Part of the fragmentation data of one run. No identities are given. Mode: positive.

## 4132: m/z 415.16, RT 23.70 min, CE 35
397.25 <1000>  167.09 <417>
149.04 <340>  257.13 <282>
379.27 <156>  275.24 <156>
233.19 <153>  213.06 <137>
231.14 <117>  121.06 <96>
361.26 <94>  371.31 <77>
239.21 <68>  229.13 <68>
215.14 <64>  211.18 <61>
126.98 <56>  293.33 <50>
247.25 <50>  355.30 <47>
191.13 <43>  187.16 <43>
189.12 <42>  123.12 <41>
175.14 <36>  147.10 <35>
205.22 <34>  378.66 <30>
333.16 <30>  343.29 <29>
145.15 <28>  193.16 <25>
311.14 <24>  351.21 <24>
323.21 <23>  131.05 <23>

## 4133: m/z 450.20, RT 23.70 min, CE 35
415.18 <1000>  432.67 <566>
414.57 <331>  397.25 <149>
379.05 <101>  249.08 <59>
431.64 <52>  396.56 <50>
167.09 <48>  405.18 <33>
406.25 <20>  303.28 <20>

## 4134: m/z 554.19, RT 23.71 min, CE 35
536.90 <1000>  501.10 <592>
313.18 <507>  355.17 <373>
482.99 <258>  331.13 <243>
397.18 <121>  519.10 <100>
179.12 <41>  379.11 <33>
289.24 <30>  518.30 <22>

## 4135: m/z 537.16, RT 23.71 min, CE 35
501.07 <1000>  355.22 <562>
313.09 <336>  397.27 <323>
482.98 <223>  331.19 <218>
505.19 <206>  519.32 <173>
518.71 <155>  179.20 <121>
492.41 <98>  379.11 <78>
493.36 <63>  173.09 <59>
491.31 <54>  289.12 <43>
499.87 <35>  153.06 <26>
330.54 <24>  165.06 <24>
288.13 <20>

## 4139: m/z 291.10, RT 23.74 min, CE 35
274.17 <1000>  246.16 <228>
248.20 <39>  189.09 <37>
245.32 <27>  230.21 <20>

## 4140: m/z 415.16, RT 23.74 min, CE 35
397.13 <1000>  167.10 <348>
371.24 <275>  149.18 <208>
257.29 <208>  275.20 <162>
379.17 <162>  213.24 <109>
233.13 <108>  361.18 <101>
231.08 <100>  229.22 <95>
121.08 <86>  215.14 <76>
239.26 <63>  355.32 <51>
398.23 <51>  293.03 <45>
211.16 <41>  127.11 <40>
123.06 <39>  191.08 <35>
205.16 <32>  193.10 <31>
187.16 <30>  353.29 <28>
189.18 <28>  174.98 <27>
197.09 <26>  369.40 <26>
333.27 <26>  311.32 <26>
247.18 <25>  383.30 <23>
203.07 <22>  253.32 <22>

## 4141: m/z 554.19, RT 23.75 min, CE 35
537.00 <1000>  313.07 <563>
501.16 <517>  355.25 <452>
331.20 <243>  483.09 <241>
536.38 <194>  518.89 <133>
397.19 <118>  500.43 <93>
179.13 <67>  378.84 <43>
289.17 <37>  522.13 <33>
465.24 <30>  379.47 <25>
535.42 <23>

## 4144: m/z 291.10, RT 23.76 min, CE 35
274.14 <1000>  246.21 <233>
248.27 <41>  189.10 <32>
245.35 <25>  131.12 <21>

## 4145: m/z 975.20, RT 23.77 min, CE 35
798.99 <1000>  529.17 <127>
447.27 <107>  353.16 <86>
623.09 <28>  271.28 <22>
335.17 <20>

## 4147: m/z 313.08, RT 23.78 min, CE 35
269.15 <1000>

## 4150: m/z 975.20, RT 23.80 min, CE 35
799.08 <1000>  353.15 <118>
529.07 <112>  447.26 <104>
271.11 <49>  956.94 <30>

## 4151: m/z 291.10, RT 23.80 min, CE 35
274.10 <1000>  246.16 <237>
248.28 <44>  189.10 <32>
230.23 <28>  245.30 <25>
131.16 <24>

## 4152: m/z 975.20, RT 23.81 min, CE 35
800.21 <1000>  798.95 <674>
529.18 <245>  353.16 <229>
530.21 <160>  447.18 <152>
448.13 <119>  891.97 <110>
799.59 <108>  272.23 <77>
957.88 <71>  624.35 <58>
943.57 <57>  685.96 <55>
967.09 <48>  307.13 <46>
768.37 <42>  271.20 <41>
354.11 <40>  734.72 <38>
749.17 <33>  958.81 <33>
931.50 <33>  956.99 <32>
944.30 <32>  802.56 <29>
587.61 <27>  759.61 <26>
549.53 <25>  938.97 <25>
727.34 <24>  886.88 <23>
314.21 <23>  828.19 <20>
510.78 <20>

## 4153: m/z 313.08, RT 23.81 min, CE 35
269.12 <1000>

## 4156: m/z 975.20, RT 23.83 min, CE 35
799.02 <1000>  529.08 <145>
353.14 <120>  447.25 <112>
271.23 <38>

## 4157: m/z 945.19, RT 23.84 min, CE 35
769.02 <1000>  323.14 <132>
447.27 <114>  271.18 <96>
499.14 <91>  623.13 <21>

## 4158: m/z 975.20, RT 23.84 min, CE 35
799.06 <1000>  800.05 <465>
447.18 <217>  353.16 <125>
529.14 <89>  943.22 <89>
530.21 <86>  957.24 <70>
622.69 <46>  271.18 <38>
958.30 <27>  778.36 <26>
767.28 <24>  931.07 <22>
815.13 <22>  939.54 <22>
942.09 <22>  354.50 <20>

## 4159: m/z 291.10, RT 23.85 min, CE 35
274.11 <1000>  246.23 <234>
248.11 <48>  189.21 <34>
230.17 <27>  245.20 <21>

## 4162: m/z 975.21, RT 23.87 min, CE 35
798.98 <1000>  353.22 <124>
447.16 <107>  529.04 <100>
271.17 <48>  799.71 <26>
623.35 <23>

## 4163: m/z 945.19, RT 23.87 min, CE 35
769.06 <1000>  271.15 <153>
447.21 <117>  323.10 <109>
499.00 <86>  623.39 <23>

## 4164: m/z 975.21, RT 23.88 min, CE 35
798.97 <1000>  800.00 <699>
529.04 <227>  447.28 <158>
353.09 <153>  957.17 <89>
529.94 <51>  448.20 <48>
271.14 <44>  958.31 <37>
530.61 <37>  354.13 <35>
931.37 <33>  943.23 <33>
623.02 <27>  874.62 <22>
496.67 <21>  936.15 <20>
367.23 <20>

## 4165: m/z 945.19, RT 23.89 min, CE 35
770.06 <1000>  769.04 <513>
271.21 <146>  323.13 <95>
447.17 <73>  499.04 <64>
448.27 <56>  272.18 <54>
914.27 <43>  759.66 <35>
901.42 <35>  500.17 <34>
927.23 <31>  624.26 <30>
870.36 <28>  928.35 <27>
623.01 <20>

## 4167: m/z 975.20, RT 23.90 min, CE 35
799.02 <1000>  529.18 <103>
353.10 <96>  447.27 <82>
271.29 <37>  800.08 <25>
533.27 <20>

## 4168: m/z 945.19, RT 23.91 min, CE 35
769.14 <1000>  271.22 <164>
447.22 <111>  499.13 <94>
323.20 <91>  768.39 <82>
926.31 <44>  901.44 <23>
383.33 <22>  900.39 <21>

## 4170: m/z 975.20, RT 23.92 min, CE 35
800.01 <1000>  799.14 <642>
353.12 <143>  447.17 <127>
529.06 <117>  957.45 <102>
530.08 <88>  623.16 <77>
448.08 <76>  943.45 <73>
271.17 <73>  798.47 <51>
354.22 <49>  944.24 <49>
776.65 <46>  914.43 <46>
334.96 <44>  958.25 <43>
848.84 <38>  938.90 <32>
937.12 <31>  541.11 <29>
862.81 <28>  828.93 <26>
768.42 <25>  749.38 <24>
885.47 <23>  463.55 <23>
932.49 <23>  717.09 <21>
774.49 <21>  429.16 <20>

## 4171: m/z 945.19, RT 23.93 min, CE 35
770.08 <1000>  769.10 <553>
323.19 <141>  271.19 <100>
447.17 <93>  914.19 <68>
324.00 <59>  927.13 <53>
928.96 <53>  499.08 <50>
448.08 <47>  931.66 <45>
272.15 <43>  784.03 <41>
901.97 <40>  874.75 <37>
901.16 <37>  870.46 <32>
864.50 <31>  615.70 <25>
913.45 <24>  902.71 <24>
500.11 <22>  506.42 <21>
622.59 <20>  737.92 <20>

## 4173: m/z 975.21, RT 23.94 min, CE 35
799.00 <1000>  353.17 <106>
447.11 <98>  529.16 <94>
271.10 <33>  827.08 <31>
800.00 <29>

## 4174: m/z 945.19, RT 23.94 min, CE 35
769.21 <1000>  447.21 <198>
271.16 <151>  323.20 <136>
768.58 <129>  499.17 <61>
926.44 <39>  869.30 <24>
911.94 <20>

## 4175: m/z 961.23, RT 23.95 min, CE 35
784.96 <1000>  271.29 <692>
917.48 <564>  943.50 <494>
942.30 <459>  916.66 <376>
805.42 <288>  929.60 <273>
529.22 <263>  928.39 <237>
784.27 <196>  353.17 <182>
873.96 <168>  746.57 <157>
887.03 <142>  721.31 <128>
939.68 <126>  731.14 <121>
814.13 <119>  739.36 <117>
836.90 <112>  898.36 <107>
473.19 <104>  770.57 <99>
629.99 <99>  901.54 <97>
881.77 <96>  709.34 <96>
938.70 <95>  738.32 <90>
851.75 <88>  930.75 <88>
831.33 <86>  775.38 <81>
884.61 <81>  838.43 <77>

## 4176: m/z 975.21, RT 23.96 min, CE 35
800.13 <1000>  799.06 <469>
447.15 <165>  353.19 <127>
944.45 <110>  943.42 <89>
624.19 <84>  530.19 <83>
958.47 <73>  448.13 <68>
940.08 <61>  957.69 <56>
757.16 <55>  529.21 <54>
955.76 <51>  686.83 <47>
543.12 <47>  271.21 <42>
797.63 <37>  814.23 <36>
272.10 <35>  289.50 <35>
931.62 <28>  945.33 <27>
912.32 <26>  687.48 <26>
894.98 <26>  623.31 <24>
683.01 <21>  813.17 <20>
785.59 <20>

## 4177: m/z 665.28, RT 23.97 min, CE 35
647.08 <1000>  615.36 <114>
633.39 <56>  621.41 <34>
632.79 <29>  508.26 <21>

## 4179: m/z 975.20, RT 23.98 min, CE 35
799.04 <1000>  353.19 <108>
529.11 <85>  447.18 <83>
271.23 <40>  800.16 <28>
623.26 <21>

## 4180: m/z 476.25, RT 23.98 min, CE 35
457.82 <1000>  175.07 <821>
458.43 <470>  466.90 <297>
432.39 <224>  440.17 <205>
193.11 <171>  459.57 <147>
318.99 <143>  441.02 <138>
460.55 <119>  334.92 <109>
431.32 <106>  448.05 <102>
358.19 <98>  453.89 <94>
370.94 <90>  402.23 <84>
395.30 <74>  412.30 <73>
439.16 <73>  314.25 <72>
411.33 <72>  417.33 <71>
228.18 <69>  451.42 <66>
357.26 <60>  374.19 <60>
211.14 <59>  299.24 <55>
430.26 <54>  323.07 <52>
284.40 <49>  464.39 <49>
429.39 <48>  442.35 <48>

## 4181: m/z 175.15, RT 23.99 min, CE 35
133.04 <1000>  119.00 <894>
147.07 <131>  105.12 <94>
68.90 <53>  130.07 <30>
95.05 <28>  107.15 <22>

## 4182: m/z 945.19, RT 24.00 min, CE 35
769.10 <1000>  447.17 <141>
271.10 <115>  323.14 <94>
926.32 <34>  499.15 <30>
901.39 <28>  927.57 <22>
623.36 <21>  930.49 <21>

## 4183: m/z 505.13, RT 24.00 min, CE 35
257.14 <1000>  385.01 <155>
419.11 <69>  487.17 <26>
486.17 <20>

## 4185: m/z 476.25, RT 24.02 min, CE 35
175.17 <1000>  457.30 <753>
458.08 <711>  319.14 <346>
193.03 <255>  431.39 <144>
227.16 <142>  411.08 <125>
439.22 <116>  456.39 <112>
357.27 <104>  459.17 <90>
441.10 <87>  440.20 <74>
466.52 <71>  413.06 <69>
412.26 <67>  459.95 <57>
430.29 <57>  451.30 <56>
433.36 <56>  429.13 <54>
226.29 <49>  249.06 <47>
209.31 <46>  465.45 <44>
313.26 <44>  395.22 <43>
335.24 <42>  318.53 <42>
460.78 <42>  432.38 <39>
444.65 <37>  452.32 <36>
455.29 <36>  438.56 <35>

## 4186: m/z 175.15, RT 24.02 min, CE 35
133.09 <1000>  119.02 <878>
147.14 <138>  105.05 <90>
69.00 <49>  130.05 <30>
157.13 <25>  107.07 <21>

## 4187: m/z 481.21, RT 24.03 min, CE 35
463.23 <1000>  289.15 <377>

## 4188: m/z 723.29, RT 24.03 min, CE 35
691.14 <1000>  647.23 <447>
673.19 <312>  705.22 <125>
615.30 <71>  506.15 <43>
659.35 <42>

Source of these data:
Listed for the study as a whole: Medicago truncatula, blank sample
MS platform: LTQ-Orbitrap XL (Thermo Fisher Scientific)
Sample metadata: tissue: shoot; organism: Medicago truncatula; treatment: 34S-labeled; cultivar: Jemalong A17
Data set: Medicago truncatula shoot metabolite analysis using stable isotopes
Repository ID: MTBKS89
